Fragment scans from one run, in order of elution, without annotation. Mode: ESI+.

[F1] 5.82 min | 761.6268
mass/charge: 184.0727 542.4904 666.4814 703.5753
I: 269 76 45 999

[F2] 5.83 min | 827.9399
mass/charge: 184.0742 185.0772 768.5233 768.5619 769.5551 808.5869 809.5895
I: 402 34 27 45 192 25 999

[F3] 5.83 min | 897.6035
mass/charge: 184.0733 703.5740 897.6065
I: 179 999 188

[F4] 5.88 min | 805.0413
mass/charge: 146.9818 184.0727 185.0764 599.5049 621.4841 622.4852 745.4796 745.5363 746.5652 805.0502
I: 63 999 114 87 346 59 354 67 100 266

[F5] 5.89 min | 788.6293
mass/charge: 184.0731 361.2769 603.5384 647.5008 770.6171 786.1241 788.6277
I: 217 14 15 143 14 12 999

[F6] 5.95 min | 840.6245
mass/charge: 184.0729 627.5382 655.5643 782.5697 784.5690 822.5906 822.6219
I: 186 37 166 999 24 48 25

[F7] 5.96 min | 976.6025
mass/charge: 184.0728 283.0269 627.5493 782.5689 976.5906
I: 137 24 21 999 397

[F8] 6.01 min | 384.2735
mass/charge: 81.0733 82.0741 162.9453 162.9622 222.0209 262.2570 264.2685 375.2633 384.2722
I: 36 60 271 34 69 65 85 357 999

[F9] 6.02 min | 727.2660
mass/charge: 542.4954 543.5059 544.5076 544.5308 666.4893 667.4944 668.4947
I: 953 227 682 171 341 252 999

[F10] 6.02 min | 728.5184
mass/charge: 146.9813 523.4663 544.5081 545.4552 545.5076 668.5008 669.4455 669.5003 726.2157 728.5250
I: 56 64 46 104 161 57 162 393 34 999

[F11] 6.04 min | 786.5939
mass/charge: 184.0731 185.0755 601.5217 603.4932 603.5410 645.4824 727.4719 728.5338 728.6100 786.5997
I: 165 10 135 33 40 48 26 10 10 999

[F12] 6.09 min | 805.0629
mass/charge: 162.9477 184.0746 184.0850 780.5345
I: 134 999 462 585

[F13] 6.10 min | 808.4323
mass/charge: 125.0002 184.0734 185.0765 186.0775 806.0120
I: 32 999 256 92 44

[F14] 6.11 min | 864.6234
mass/charge: 184.0734 806.5701 864.6232
I: 151 999 149

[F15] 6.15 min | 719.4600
mass/charge: 125.0004 184.0736 185.0767 186.0780 701.5856 717.3157
I: 32 999 300 112 33 28

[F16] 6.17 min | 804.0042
mass/charge: 125.0007 184.0729 184.8555 478.3291 496.3375 599.4929 621.4822 745.4830 782.5658 783.5748
I: 169 797 89 112 111 67 153 175 999 128

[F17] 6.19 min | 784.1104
mass/charge: 86.0982 125.0001 184.0736 185.0762 781.0880
I: 22 53 999 149 31

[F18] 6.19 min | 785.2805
mass/charge: 86.0975 124.9994 184.0732 185.0760 186.0767 783.5711
I: 26 60 999 281 113 46

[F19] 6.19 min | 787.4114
mass/charge: 86.1007 125.0065 127.0127 184.0745 185.0783 186.0777 187.0757 602.5297
I: 152 214 123 999 885 349 299 201

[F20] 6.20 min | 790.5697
mass/charge: 184.0732 478.3321 479.3381 502.3301 526.3350 600.4972 605.5447 649.5208 782.5625 790.5676
I: 145 31 15 17 24 15 111 115 14 999

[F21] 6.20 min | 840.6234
mass/charge: 184.0731 655.5635 782.5701 840.6230
I: 161 35 999 129

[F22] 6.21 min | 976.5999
mass/charge: 184.0733 782.5688 976.5995
I: 125 999 182

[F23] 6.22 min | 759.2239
mass/charge: 86.0984 125.0000 184.0739 756.1679
I: 27 52 999 28

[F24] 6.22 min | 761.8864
mass/charge: 125.0009 184.0738 185.0768 186.0783 187.0800 759.1688
I: 30 999 430 329 46 61

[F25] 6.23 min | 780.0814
mass/charge: 125.0036 184.0741 185.0774 186.0794 721.4890 758.5731 759.5677 759.5942 760.5832 761.6003
I: 123 999 347 398 148 398 449 177 126 126

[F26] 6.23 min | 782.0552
mass/charge: 184.0735 526.3269 576.5015 598.4872 722.4692 722.4943 758.5756 780.0762 780.5460 782.0554
I: 999 58 61 144 58 111 69 98 84 149

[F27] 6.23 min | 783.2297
mass/charge: 86.0983 125.0002 184.0736 185.0759 780.0916
I: 29 55 999 26 30

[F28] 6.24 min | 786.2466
mass/charge: 125.0003 184.0734 185.0765 186.0779 187.0800 444.2592 478.3277 502.3287 503.3435 784.5781
I: 57 999 323 252 30 31 49 80 33 103

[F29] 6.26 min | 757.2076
mass/charge: 184.0732 185.0750 575.5125
I: 999 101 178

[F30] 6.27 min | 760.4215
mass/charge: 125.0007 184.0733 185.0758 186.0773 758.1716
I: 31 999 285 106 25

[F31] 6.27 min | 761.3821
mass/charge: 124.9999 184.0728 185.0761 186.0770 187.0798 759.1821
I: 47 999 372 219 24 44

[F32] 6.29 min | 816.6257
mass/charge: 184.0734 758.5693
I: 168 999

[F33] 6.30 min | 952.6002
mass/charge: 184.0729 758.5690 952.5945
I: 111 999 245

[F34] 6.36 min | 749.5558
mass/charge: 184.0729 186.0769 361.2741 362.2765 388.2626 389.2651 485.2772 608.5101 731.5173 747.2113
I: 221 82 936 999 826 585 100 732 74 121

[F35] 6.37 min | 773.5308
mass/charge: 184.0733 195.0037 579.5352 601.5264 773.5292
I: 39 111 105 28 999

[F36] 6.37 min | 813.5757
mass/charge: 184.0726 341.3044 342.3093 627.5358 628.5381 808.5834
I: 156 61 51 95 999 142

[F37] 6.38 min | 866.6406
mass/charge: 184.0730 808.5859 866.6385
I: 144 999 150

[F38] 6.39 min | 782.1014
mass/charge: 184.0738 502.3268 504.3586 579.5389 598.4823 712.4216 722.4929
I: 999 33 98 70 36 77 39

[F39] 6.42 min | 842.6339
mass/charge: 184.0735 659.5024 783.4975 784.5864 842.6329
I: 146 50 74 999 194

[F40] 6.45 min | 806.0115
mass/charge: 184.0722 532.2482 579.5361 716.4707 746.4723 762.5392 784.5838 785.5966 786.5886 786.6102
I: 819 137 999 178 108 140 423 526 214 111

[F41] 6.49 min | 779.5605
mass/charge: 184.0721 253.2500 579.5333 580.5377 637.5309 638.5195 638.5643 732.6107 744.6331 779.5541
I: 212 21 115 999 27 206 40 21 22 297

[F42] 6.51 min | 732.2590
mass/charge: 125.0000 184.0736 185.0770 713.6090 729.2672
I: 51 999 54 50 20

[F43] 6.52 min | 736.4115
mass/charge: 124.9999 184.0736 185.0768 186.0783 734.2418 734.5696
I: 47 999 269 103 38 92

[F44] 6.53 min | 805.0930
mass/charge: 125.0020 184.0738 734.5728 734.6033 784.5717 796.5861
I: 89 999 477 173 45 203

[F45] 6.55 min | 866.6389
mass/charge: 184.0734 681.5793 808.5855 866.6375
I: 137 59 999 118

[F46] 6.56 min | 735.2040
mass/charge: 86.0981 124.9999 184.0733 185.0755 732.2450
I: 28 63 999 46 43

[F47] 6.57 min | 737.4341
mass/charge: 124.9999 184.0732 185.0769 186.0775 187.0822 735.2755
I: 47 999 413 307 39 30

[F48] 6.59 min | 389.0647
mass/charge: 116.9681 134.9783 152.9889 195.0359 371.0557 389.0669
I: 348 39 31 999 151 39

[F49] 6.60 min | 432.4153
mass/charge: 116.9713 161.1301 163.1543 195.0348 196.0386 237.0820 238.0850 257.2342 396.1258 397.3833
I: 99 116 59 313 203 244 485 98 152 999

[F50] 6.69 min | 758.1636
mass/charge: 184.0732 739.5967
I: 999 134

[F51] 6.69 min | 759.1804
mass/charge: 125.0043 184.0730 184.0891 185.0777 429.0808 504.1037
I: 42 999 155 164 79 57

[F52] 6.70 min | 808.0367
mass/charge: 124.9992 184.0730 789.6268
I: 44 999 74

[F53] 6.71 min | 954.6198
mass/charge: 125.0002 184.0729 524.3704 550.3275 760.5856 834.6003 954.6164
I: 39 254 49 27 999 368 193

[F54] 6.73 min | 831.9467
mass/charge: 125.0034 184.0728 185.0737 186.0702 648.5707 772.5562 794.6147 810.6039 811.6115
I: 106 999 149 44 280 136 287 674 507

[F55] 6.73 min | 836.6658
mass/charge: 125.0000 184.0739 185.0765 186.0778 833.9471
I: 46 999 398 157 132

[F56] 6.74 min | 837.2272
mass/charge: 86.0983 125.0006 184.0734 185.0770 186.0777 833.9619 835.4123
I: 21 63 999 306 111 59 24

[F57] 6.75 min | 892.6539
mass/charge: 184.0732 834.6004 892.6526
I: 114 999 103

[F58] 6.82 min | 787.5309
mass/charge: 125.0007 184.0739 185.0764 785.1030
I: 46 999 240 86

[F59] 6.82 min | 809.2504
mass/charge: 125.0003 184.0740 185.0764 525.3762 625.5194 749.5105 787.5775 787.6110 788.6193 789.6119
I: 49 999 232 33 32 35 54 302 54 41

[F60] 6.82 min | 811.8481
mass/charge: 86.0986 125.0003 184.0732 184.8561 184.9655 185.0751 524.3710 525.3738 527.3313 809.0330
I: 50 130 999 81 77 306 41 60 29 261

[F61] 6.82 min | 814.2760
mass/charge: 124.9998 166.0636 184.0727 184.8551 184.9654 185.0748 186.0785 506.3590 524.3659 811.6008
I: 122 42 922 49 40 420 149 48 64 999

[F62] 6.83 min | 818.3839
mass/charge: 184.0738 502.3331 503.3406 506.3574 507.3604 526.3288 527.3306 603.5504 675.9453 765.4914
I: 279 575 284 721 432 999 261 559 550 360

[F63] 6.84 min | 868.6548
mass/charge: 184.0728 810.6010 868.6511
I: 145 999 117

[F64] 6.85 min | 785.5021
mass/charge: 125.0008 184.0733 185.0745 252.2834 785.4924
I: 56 999 86 23 61

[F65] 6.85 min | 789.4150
mass/charge: 125.0007 184.0728 185.0766 186.0778 187.0774 787.0924 787.1501 787.5897 789.4109
I: 61 999 318 219 32 49 21 30 21

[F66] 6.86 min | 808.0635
mass/charge: 184.0721 185.0795 186.0742 786.5790 786.6116 787.6046 787.6333 788.6099
I: 999 222 56 229 965 818 201 459

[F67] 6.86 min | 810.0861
mass/charge: 125.0006 184.0733 526.3302 626.5179 750.5205 807.0853 808.0382 810.0839
I: 49 999 20 45 51 23 114 51

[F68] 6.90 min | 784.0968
mass/charge: 184.0730 185.0772
I: 999 144

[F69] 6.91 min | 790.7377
mass/charge: 184.0730 185.0763 186.0771 187.0805 605.5494 610.5771 628.5814 649.5184 747.4962 788.1237
I: 513 240 232 65 999 35 34 114 76 33

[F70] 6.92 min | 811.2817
mass/charge: 86.0985 125.0000 184.0735 185.0765 617.1797 808.0251 809.0273
I: 23 49 999 77 28 21 36

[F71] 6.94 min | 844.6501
mass/charge: 184.0730 703.5612 786.6002 844.6525
I: 146 59 999 177

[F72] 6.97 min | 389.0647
mass/charge: 116.9681 134.9789 152.9887 195.0359 371.0542 389.0665
I: 344 49 26 999 170 53

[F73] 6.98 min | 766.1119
mass/charge: 537.5275 579.5354 580.5419 581.5271 603.5398 625.5186 683.5240
I: 67 290 999 174 71 36 252

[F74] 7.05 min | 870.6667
mass/charge: 184.0726 812.6108 870.6675
I: 131 999 143

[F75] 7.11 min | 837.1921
mass/charge: 86.0988 124.9999 184.0736 833.9664
I: 21 56 999 25

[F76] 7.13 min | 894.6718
mass/charge: 184.0731 836.6182 894.6657
I: 126 999 150

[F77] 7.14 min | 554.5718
mass/charge: 253.2708 264.2681 265.2712 266.2753 282.2791 283.2834 284.2853 518.5191 534.5236 536.5306
I: 33 289 443 230 30 56 38 106 31 999

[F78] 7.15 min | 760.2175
mass/charge: 86.0979 125.0010 184.0740 266.2788 364.2542 389.2934 389.3105 741.6160
I: 38 40 999 87 45 23 155 48

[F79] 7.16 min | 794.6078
mass/charge: 184.0734 526.3309 653.5485 735.5294 792.0786 794.5993
I: 188 10 330 8 8 999

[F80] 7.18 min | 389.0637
mass/charge: 116.9688 134.9790 195.0363 371.0549 389.0657
I: 345 42 999 182 56

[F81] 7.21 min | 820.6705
mass/charge: 184.0736 679.5620 760.5318 761.5378 762.6006
I: 261 26 22 32 999

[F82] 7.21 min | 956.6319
mass/charge: 184.0737 762.6025 956.6329
I: 111 999 246

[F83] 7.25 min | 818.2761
mass/charge: 125.0008 184.0728 281.0516 355.0711 503.1175 610.5792 758.5088 793.6516 811.6743 818.2742
I: 171 999 67 92 156 152 67 98 320 73

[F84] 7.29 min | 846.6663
mass/charge: 184.0742 650.5823 661.6064 705.5840 788.6151
I: 209 48 20 48 999

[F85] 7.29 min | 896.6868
mass/charge: 184.0743 599.5060 752.5187 811.5999 838.6325 896.6855
I: 101 60 24 130 999 175

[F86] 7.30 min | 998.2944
mass/charge: 281.0520 341.0219 355.0704 371.1031 429.0891 445.1223 503.1222 519.1451 963.2419 998.2925
I: 82 81 200 277 191 212 80 47 203 999

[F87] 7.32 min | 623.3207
mass/charge: 215.1450 271.2065 335.1787 361.0942 511.2029 567.2690 605.3154 606.3136 606.3310 623.3267
I: 91 71 74 117 70 147 76 61 46 999

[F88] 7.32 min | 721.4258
mass/charge: 579.5347 580.5395
I: 147 999

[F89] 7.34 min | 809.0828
mass/charge: 184.0729 603.5355 624.5847 625.5694 627.5417 749.5431 749.5704 774.5433 784.5967 809.0710
I: 999 131 178 965 134 179 463 149 549 709

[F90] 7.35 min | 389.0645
mass/charge: 116.9686 134.9788 152.9896 195.0363 371.0553 389.0663
I: 339 46 26 999 170 50

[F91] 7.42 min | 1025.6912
mass/charge: 764.4453 784.4059 784.4575 831.6969 840.4772 840.5161 896.5394 952.5975 990.6582 1025.6952
I: 37 61 54 39 316 65 245 136 61 999

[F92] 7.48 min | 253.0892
mass/charge: 59.0641 114.9524 116.9686 134.9790 152.9890 195.0358 253.0904
I: 414 29 799 65 31 999 85

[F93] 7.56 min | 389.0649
mass/charge: 116.9684 134.9786 152.9891 195.0360 371.0538 389.0648
I: 313 44 26 999 167 48

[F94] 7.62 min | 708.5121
mass/charge: 439.2039 495.2651 551.3318 567.5687 607.3901 663.4533 685.4297 708.5115
I: 36 183 226 19 360 773 44 999

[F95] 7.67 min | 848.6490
mass/charge: 184.0735 707.6000 790.6341 813.6862 848.6554
I: 313 22 829 26 999

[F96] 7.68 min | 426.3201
mass/charge: 118.9181 136.9338 162.9474 180.9662 184.0687 222.0205 264.2656 404.3253 417.3127 426.3195
I: 32 52 215 24 18 50 202 27 219 999

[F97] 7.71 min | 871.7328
mass/charge: 184.0731 652.5951 776.5972 813.6838 835.6718 871.7376
I: 202 75 83 999 40 137

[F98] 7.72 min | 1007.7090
mass/charge: 184.0735 813.6849 1007.7142
I: 122 999 222

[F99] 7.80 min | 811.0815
mass/charge: 184.0737 558.1541 616.1738 616.9991 617.1791 626.5894 627.5430 627.5925 750.5850 751.5813
I: 567 38 156 125 999 134 43 398 66 811

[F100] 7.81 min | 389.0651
mass/charge: 116.9688 134.9787 152.9892 195.0364 371.0543 389.0656
I: 323 47 22 999 181 54

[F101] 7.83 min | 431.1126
mass/charge: 116.9684 134.9788 195.0361 237.0831 431.1104
I: 188 43 612 999 62

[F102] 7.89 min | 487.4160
mass/charge: 165.0945 203.1290 232.9828 366.9568 427.0074 427.0284 427.3345 427.3578 445.3893 487.4162
I: 180 275 614 123 688 465 199 731 271 999

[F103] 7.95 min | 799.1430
mass/charge: 217.0184 411.0450 587.0472 587.0729 605.0707 612.6235 781.0703 781.1464
I: 501 999 152 76 277 47 26 70

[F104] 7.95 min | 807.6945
mass/charge: 184.0739 387.2888 388.2966 421.3259 594.6206 624.6273 666.5936 748.6202 805.1389 807.6924
I: 28 32 28 17 21 91 21 223 20 999

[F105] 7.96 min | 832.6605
mass/charge: 184.0740 185.0770 627.5342 647.5885 649.5147 773.5103 815.6478 829.9670 830.0532 832.6642
I: 73 10 9 8 134 145 8 9 9 999

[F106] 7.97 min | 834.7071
mass/charge: 184.0730 185.0758 238.9989 575.4951 651.5280 693.6091 693.6333 775.5265 775.5948 834.7041
I: 367 26 15 12 16 12 13 20 11 999

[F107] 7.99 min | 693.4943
mass/charge: 295.1934 321.2097 321.2320 339.2226 339.2852 369.2336 377.2373 573.4584 633.4771 693.5007
I: 60 400 28 26 35 21 138 51 628 999

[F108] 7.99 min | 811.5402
mass/charge: 184.0740 185.0754 217.0188 613.6208 617.1817 617.5134 631.6196 793.6765 809.0389 811.5403
I: 352 50 540 21 39 999 53 131 30 235

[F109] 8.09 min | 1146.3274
mass/charge: 281.0518 341.0182 355.0706 371.1011 429.0896 445.1198 503.1080 519.1420 1111.2898 1146.3291
I: 33 33 100 125 94 85 32 22 100 999

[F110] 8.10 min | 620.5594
mass/charge: 262.2515 264.2700 265.2743 269.2245 287.2381 555.2662 585.5303 602.5837 603.5358 620.5541
I: 329 145 149 241 377 149 204 999 531 598

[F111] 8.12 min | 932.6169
mass/charge: 199.0744 219.1733 255.1386 311.2016 815.6970 820.4868 835.6930 872.6099 876.5493 881.7595
I: 205 999 425 409 170 256 822 264 715 206

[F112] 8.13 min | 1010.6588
mass/charge: 184.0725 185.0770 815.7007 816.7023 950.6259 1007.5447 1010.6633
I: 145 23 147 999 63 28 638

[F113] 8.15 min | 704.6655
mass/charge: 59.0652 59.0751 184.0698 264.2644 335.2342 369.3451 704.6730
I: 999 131 753 139 782 973 340

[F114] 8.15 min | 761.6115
mass/charge: 59.0637 59.0732 184.0717 185.0815 186.0793 194.9951 620.5914 699.8232
I: 248 149 999 198 463 90 644 342

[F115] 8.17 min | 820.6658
mass/charge: 125.0006 184.0730 185.0774 186.0800 637.6278 761.6396 762.6071 797.7029 815.7022 820.6652
I: 28 248 34 31 26 40 22 24 112 999

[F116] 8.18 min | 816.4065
mass/charge: 125.0005 184.0734 185.0761 797.6906 798.6962 814.1054
I: 42 999 100 39 48 49

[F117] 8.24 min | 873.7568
mass/charge: 184.0730 576.5045 815.7000 873.7596
I: 188 29 999 225

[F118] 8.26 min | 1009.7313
mass/charge: 184.0731 815.6997 1009.7330
I: 123 999 268

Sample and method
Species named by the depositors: Homo sapiens/Rattus norvegicus
Study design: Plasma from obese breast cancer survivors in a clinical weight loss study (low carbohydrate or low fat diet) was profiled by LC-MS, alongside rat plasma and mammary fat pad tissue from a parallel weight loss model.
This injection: method: QTOF positive mode
Dataset: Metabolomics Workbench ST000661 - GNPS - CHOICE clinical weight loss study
